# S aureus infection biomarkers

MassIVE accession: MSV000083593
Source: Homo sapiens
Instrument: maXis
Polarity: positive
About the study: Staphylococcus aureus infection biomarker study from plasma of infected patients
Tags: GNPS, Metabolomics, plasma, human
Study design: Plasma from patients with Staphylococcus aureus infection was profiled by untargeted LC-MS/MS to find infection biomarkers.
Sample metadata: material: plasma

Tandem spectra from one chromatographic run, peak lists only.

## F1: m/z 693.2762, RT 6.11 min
115.037:228
184.073:152
185.082:117
187.084:147
188.070:149
205.096:118
233.097:136
269.089:156
269.125:175
287.139:118
297.122:151
301.153:224
329.115:630
329.152:999
330.152:149
453.164:122
471.174:209
489.192:119

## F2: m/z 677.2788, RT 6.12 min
104.106:174
162.078:79
184.073:111
187.086:87
202.087:82
216.083:83
255.109:107
256.105:88
271.138:85
313.154:999
315.097:80
315.131:90
327.169:62
329.110:231
329.149:161
347.118:79
457.226:62
643.273:69

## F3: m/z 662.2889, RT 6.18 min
190.085:58
205.096:53
255.111:127
283.106:39
299.137:42
300.145:64
313.153:999
314.156:227
315.134:82
329.148:37
331.126:46
340.140:35
341.148:87
427.184:50
455.180:134
456.183:42
457.195:113
662.289:119

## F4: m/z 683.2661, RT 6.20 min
254.061:190
255.070:78
335.136:755
336.141:268
337.149:105
353.144:112
354.153:61
363.133:159
364.136:71
368.133:137
405.144:138
422.180:81
450.168:155
451.182:63
461.167:102
478.168:545
479.172:999
480.178:205

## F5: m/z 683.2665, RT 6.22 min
184.072:109
211.062:95
254.067:289
334.113:55
335.135:248
336.139:84
338.127:52
351.132:125
352.137:55
478.173:152
479.026:51
479.141:999
480.149:198
561.217:77
565.200:46
622.034:108
623.203:69
624.170:52

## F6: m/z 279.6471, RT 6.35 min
104.104:479
112.987:282
118.918:86
124.997:229
130.999:128
136.930:193
149.011:85
154.939:95
162.947:237
172.949:238
180.955:167
184.071:999
190.960:431
192.959:165
198.967:306
210.967:105
216.974:430
228.977:249

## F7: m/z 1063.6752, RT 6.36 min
104.106:400
184.073:661
185.076:35
483.246:237
484.249:60
502.330:61
503.333:33
520.339:999
521.343:226
522.347:43
526.327:54
534.356:27
542.322:383
543.325:115
544.339:910
545.344:237
546.344:24
1063.673:100

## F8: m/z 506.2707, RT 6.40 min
106.061:135
146.059:129
160.039:231
173.070:218
178.086:290
184.072:999
187.055:120
201.064:400
230.190:716
231.195:168
233.091:107
247.078:95
255.112:108
258.181:96
259.069:188
275.212:302
333.089:211
347.228:145

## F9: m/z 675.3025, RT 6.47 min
104.106:86
146.982:89
184.069:160
190.086:132
233.094:79
239.115:120
255.115:192
301.118:104
313.155:766
314.165:181
315.138:111
327.170:999
328.174:222
329.111:119
329.148:136
469.197:150
471.211:113
675.306:291

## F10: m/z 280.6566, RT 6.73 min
86.098:117
104.106:458
112.990:227
125.000:132
131.001:144
136.930:218
149.014:130
154.941:164
162.944:129
163.012:76
172.951:183
184.072:999
190.961:430
192.956:128
198.967:464
210.966:108
216.977:497
228.979:247

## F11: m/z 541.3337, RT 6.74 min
86.096:42
104.106:505
105.108:42
146.981:228
184.071:109
216.974:35
240.100:59
334.959:34
339.217:35
339.289:247
340.289:38
441.247:31
475.208:76
485.263:999
486.267:66
504.278:33
504.347:110
505.346:46

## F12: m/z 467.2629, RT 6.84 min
115.079:51
133.103:72
135.115:75
164.158:42
184.074:94
185.127:39
223.063:65
229.160:39
328.278:39
339.221:62
354.011:41
371.294:130
372.300:70
429.290:63
465.242:59
467.262:999

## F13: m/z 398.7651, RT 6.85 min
86.097:70
125.000:277
163.016:428
181.025:101
184.076:194
313.207:202
314.213:70
317.177:90
319.195:462
321.209:177
331.217:190
332.218:104
337.207:999
338.210:261
339.220:579
340.233:110
357.230:101
360.221:82

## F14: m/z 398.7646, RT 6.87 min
125.001:106
163.015:319
184.074:318
198.972:53
216.978:55
247.931:89
295.194:68
313.209:106
319.194:291
320.195:66
321.215:152
331.211:203
332.220:59
337.209:999
338.209:196
339.222:365
340.232:54
357.227:77

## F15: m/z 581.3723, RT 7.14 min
86.097:40
184.072:90
299.138:169
311.288:36
321.217:39
343.193:52
470.698:35
478.324:37
581.365:999

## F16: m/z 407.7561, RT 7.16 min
86.096:64
124.998:199
149.008:54
153.990:60
163.016:157
167.032:50
170.994:52
174.991:73
184.073:999
185.075:69
189.007:147
199.026:66
225.041:70
262.253:87
264.268:342
265.276:74
334.156:68
336.177:53

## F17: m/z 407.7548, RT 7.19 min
86.093:63
98.980:68
106.076:51
124.999:68
163.015:184
176.993:57
179.025:48
181.027:84
184.073:999
185.015:99
185.075:64
189.006:103
203.033:59
262.253:92
264.267:390
265.271:112
331.220:60
335.165:66

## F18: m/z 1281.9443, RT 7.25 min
104.107:56
124.998:12
184.073:999
185.076:46
198.090:12
506.368:22
524.373:473
525.378:124
526.383:28
538.385:14
546.357:24
547.354:15
758.575:236
759.579:102
760.590:128
761.597:40
762.604:11
1281.947:60

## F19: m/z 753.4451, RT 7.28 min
145.084:10
146.980:14
184.074:999
185.079:43
439.225:18
467.259:14
478.326:10
525.303:23
753.439:202

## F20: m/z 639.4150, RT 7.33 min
89.056:50
103.078:49
184.072:233
185.076:44
189.112:73
311.158:68
355.069:45
429.253:56
639.413:999

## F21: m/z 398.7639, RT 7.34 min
86.095:107
124.998:128
163.016:212
181.030:76
184.072:445
216.980:79
264.272:87
265.276:65
295.200:89
313.204:210
319.196:241
321.213:133
331.217:315
337.207:999
338.211:197
339.220:398
355.221:93
357.234:69

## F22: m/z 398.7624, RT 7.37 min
124.998:121
163.016:382
184.073:238
264.269:62
295.196:76
311.294:267
313.208:105
319.196:274
320.196:54
321.212:91
331.216:187
332.219:64
337.205:999
338.209:166
339.221:228
340.224:78
355.219:51
357.235:104

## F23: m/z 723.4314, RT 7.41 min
145.024:49
145.101:52
177.114:75
184.072:483
185.082:106
189.113:53
257.176:117
259.173:68
361.275:151
723.438:999

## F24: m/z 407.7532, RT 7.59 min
124.997:179
140.987:65
163.016:152
169.014:50
171.001:49
174.995:63
176.984:51
181.027:64
184.073:999
185.009:50
185.074:59
189.004:106
199.008:52
199.030:86
264.269:294
265.276:69
334.176:52
335.169:90

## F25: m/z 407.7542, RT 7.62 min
95.082:71
124.999:364
142.999:91
163.016:279
169.016:87
170.994:102
174.990:109
181.028:133
184.075:999
185.007:142
185.073:109
189.003:230
191.001:92
264.270:377
333.153:76
334.169:79
335.171:144
336.190:75

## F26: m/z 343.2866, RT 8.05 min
80.052:48
125.000:259
184.072:999
264.267:435
265.271:115

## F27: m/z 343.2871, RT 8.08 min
86.097:45
104.108:47
124.999:227
127.005:37
159.974:36
184.074:999
185.075:83
256.256:42
264.269:617
265.271:45

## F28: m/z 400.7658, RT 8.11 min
86.096:56
124.999:148
130.997:44
163.011:52
172.026:45
184.073:999
216.978:42
222.042:47
256.010:62
264.271:51
272.988:42
273.992:50
275.995:60
319.194:76
331.218:101
337.205:121
338.208:43
339.218:94

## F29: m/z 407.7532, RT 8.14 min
124.998:177
130.998:72
143.001:49
157.017:74
163.017:289
174.990:130
176.982:47
181.027:81
184.073:999
185.010:103
185.079:60
189.007:111
190.999:77
199.020:59
203.022:61
256.023:51
262.253:47
264.268:367

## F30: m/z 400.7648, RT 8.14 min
86.095:59
104.108:39
124.996:56
163.013:71
165.991:38
182.009:42
183.031:49
184.074:999
185.077:86
196.024:48
255.001:53
255.999:63
258.008:43
264.271:133
274.000:52
319.198:50
337.201:116
339.221:97

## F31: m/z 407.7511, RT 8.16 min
86.095:52
125.000:200
130.999:60
140.985:61
157.015:58
163.016:104
170.995:106
174.985:106
176.993:53
181.023:48
184.073:999
185.011:82
189.005:105
258.008:71
264.268:212
265.272:79
334.179:70
336.186:50

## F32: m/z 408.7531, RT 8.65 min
98.986:70
125.000:104
142.975:51
143.003:75
149.012:57
157.014:60
163.016:211
171.029:43
174.990:51
181.026:45
184.073:999
185.011:107
185.078:113
189.006:73
262.252:78
264.271:464
265.270:101
334.160:45

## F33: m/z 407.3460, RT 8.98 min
86.094:41
98.979:21
123.112:32
124.999:161
150.980:21
163.013:42
174.994:35
181.025:47
184.073:999
185.073:35
190.004:23
190.988:22
200.044:24
225.044:30
262.256:72
263.247:24
264.269:514
265.273:138

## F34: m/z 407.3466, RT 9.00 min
86.094:61
104.107:40
125.000:144
128.984:23
149.010:36
157.015:32
163.015:40
174.996:27
184.073:999
185.011:27
185.077:40
186.076:44
189.003:40
195.065:30
225.042:26
262.254:51
264.270:435
265.274:132

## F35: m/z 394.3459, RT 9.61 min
106.068:11
124.998:19
133.086:10
134.094:170
135.095:31
167.992:9
184.071:134
185.077:12
210.127:12
236.209:10
236.236:19
264.272:29
265.270:9
282.210:13
322.251:26
323.256:41
324.262:9
394.347:999

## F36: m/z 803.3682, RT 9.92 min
109.101:24
124.995:23
145.067:44
146.980:145
147.047:44
184.073:999
185.078:43
191.074:35
299.066:26
599.494:32
621.484:91
622.485:34
623.491:83
624.507:30
745.484:53
746.477:33
747.482:69
803.371:30

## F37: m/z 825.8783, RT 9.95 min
133.083:59
145.068:87
146.071:38
146.980:85
147.046:195
169.076:35
177.110:140
184.072:999
185.075:59
191.073:64
281.055:35
355.071:46
435.211:44
525.294:44
569.324:36
613.336:71
643.449:35
825.884:95

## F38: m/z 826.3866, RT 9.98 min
144.082:54
147.046:60
177.081:88
177.109:65
184.073:999
185.077:134
188.101:54
189.094:115
191.069:57
207.029:55
225.040:104
284.000:71
299.068:79
437.242:113
645.456:65
657.373:69
707.492:66
826.397:85

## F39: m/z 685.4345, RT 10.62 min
683.550:48
685.438:999

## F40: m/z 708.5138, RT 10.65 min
184.068:31
439.204:254
440.196:30
495.205:63
495.270:935
496.271:233
497.278:47
551.333:999
552.334:427
553.339:32
607.393:653
608.343:37
608.402:317
609.410:55
663.458:540
664.463:186
665.457:55

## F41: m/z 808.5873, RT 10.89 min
146.982:246
184.073:999
185.076:61
603.538:116
604.549:70
623.506:50
625.524:179
626.521:79
748.486:50
749.505:96
750.513:80
808.588:170

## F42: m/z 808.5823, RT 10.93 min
146.982:230
184.073:999
185.076:48
267.272:27
601.530:32
603.534:52
624.483:45
625.520:97
626.514:60
747.496:61
749.509:118
750.521:38
806.557:43
808.584:168

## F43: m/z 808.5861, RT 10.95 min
125.000:31
146.981:458
184.073:999
185.076:94
603.542:120
604.555:39
625.521:202
626.500:62
641.506:52
748.506:36
749.506:103
750.517:34

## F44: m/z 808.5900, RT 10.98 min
101.046:52
124.999:42
146.983:291
147.050:41
184.005:38
184.074:999
333.182:39
603.531:83
623.485:50
625.515:126
626.507:80
747.498:52
749.513:99
750.516:95
808.590:155

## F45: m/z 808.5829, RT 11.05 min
86.096:49
125.004:35
146.980:445
184.072:999
207.181:32
267.268:37
603.536:128
623.522:44
625.515:222
626.455:33
626.503:67
627.531:32
749.526:53
806.401:32
808.591:104

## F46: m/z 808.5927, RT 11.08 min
85.098:36
95.084:49
97.102:35
146.981:334
184.074:999
603.540:70
625.521:162
626.519:62
749.511:146
750.484:44
750.521:51
808.584:105

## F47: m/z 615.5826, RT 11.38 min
615.445:40
615.582:999

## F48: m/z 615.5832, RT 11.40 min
615.386:20
615.477:48
615.583:999

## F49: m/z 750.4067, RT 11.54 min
184.068:57
709.229:44
709.384:999
710.391:507
711.385:477
712.387:149

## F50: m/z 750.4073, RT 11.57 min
709.307:69
709.382:999
710.261:44
710.384:453
711.384:539
712.397:127

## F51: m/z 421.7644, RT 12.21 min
86.095:134
124.999:480
130.999:157
140.983:141
142.998:141
163.015:828
169.014:149
170.997:126
174.989:326
176.984:167
181.024:227
184.073:999
185.010:252
189.005:331
191.001:202
203.020:146
333.150:181
335.165:306

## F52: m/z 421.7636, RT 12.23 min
86.094:168
124.998:487
163.014:642
170.994:151
174.989:230
181.023:247
184.072:999
185.011:154
189.005:399
191.002:160
203.019:125
256.003:126
333.150:245
334.167:169
335.165:577
336.168:117
339.220:191
343.194:131

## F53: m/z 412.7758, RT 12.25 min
86.097:76
124.997:115
163.014:245
181.023:37
184.070:105
216.972:42
319.194:407
320.197:80
327.162:32
337.204:999
338.205:159
339.215:67
341.236:104
343.194:45
345.209:89
355.215:61
359.244:65
363.222:37

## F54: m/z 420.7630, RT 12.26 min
86.095:177
124.999:520
151.014:126
163.015:934
181.028:305
184.071:710
189.005:212
191.003:119
255.065:133
256.005:121
331.135:273
333.151:464
335.166:999
336.170:210
339.218:584
351.163:158
353.177:134
357.223:134

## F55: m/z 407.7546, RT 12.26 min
86.095:172
124.998:657
136.999:188
163.014:903
174.991:174
181.025:471
184.074:999
256.007:296
264.266:174
313.204:564
331.214:287
333.152:516
335.168:802
336.172:162
337.180:560
353.174:232
355.190:551
356.200:222

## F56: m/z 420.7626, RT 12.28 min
86.096:131
124.999:380
163.013:742
181.024:260
184.073:749
189.002:197
241.052:143
256.000:184
321.208:143
331.140:188
331.217:145
333.151:396
334.168:229
335.166:999
336.171:230
339.221:520
351.164:232
357.209:202

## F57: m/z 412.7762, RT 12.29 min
86.097:99
98.985:60
124.996:117
163.014:176
181.021:64
184.073:198
198.967:79
214.938:52
216.979:78
264.268:55
319.196:330
320.193:80
337.204:999
338.205:203
339.213:86
341.229:119
345.206:94
359.242:89
